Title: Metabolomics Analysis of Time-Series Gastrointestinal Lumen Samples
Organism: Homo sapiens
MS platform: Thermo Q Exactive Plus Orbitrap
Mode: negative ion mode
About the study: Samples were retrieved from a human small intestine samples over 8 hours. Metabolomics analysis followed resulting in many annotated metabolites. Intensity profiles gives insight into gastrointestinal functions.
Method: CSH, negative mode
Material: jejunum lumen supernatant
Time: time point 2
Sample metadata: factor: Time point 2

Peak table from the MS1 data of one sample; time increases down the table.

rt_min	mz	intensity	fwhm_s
11.96	426.9320	1.2e5	5
11.96	389.2896	7.5e4	3
11.96	239.1261	6.0e4	6
11.96	160.0965	5.7e4	5
11.97	481.3291	4.4e5	31
11.97	819.6378	3.9e5	20
11.97	933.7238	2.0e5	2
11.97	350.9621	1.2e5	4
11.97	551.0304	8.1e4	11
11.97	308.9508	6.2e4	7
11.97	268.9596	5.9e4	3
11.97	213.0207	1.7e5	21
11.97	306.9548	1.3e5	4
11.98	141.0240	5.9e4	4
11.99	213.0890	1.9e5	17
11.99	159.9775	9.3e4	9
11.99	1117.8940	8.2e4	4
11.99	320.9703	7.5e4	14
11.99	242.1747	5.6e4	4
12.00	341.1264	6.4e4	14
12.00	332.9946	6.0e4	4
12.02	445.2201	1.9e5	10
12.02	468.9692	7.6e4	4
12.02	795.5935	7.3e4	9
12.02	403.3051	7.1e4	3
12.02	273.9780	5.5e4	4
12.02	258.0784	5.5e4	5
12.03	135.0344	2.8e5	17
12.03	213.1357	1.7e5	5
12.03	201.0242	7.7e4	4
12.03	277.0273	7.4e4	6
12.03	198.0513	6.3e4	6
12.03	160.0964	5.7e4	3
12.04	215.0088	1.9e5	3
12.04	941.7831	1.6e5	4
12.04	778.5929	1.4e5	4
12.04	934.7265	1.3e5	15
12.04	388.9574	7.0e4	10
12.04	440.2848	6.0e4	11
12.05	416.9526	1.6e5	2
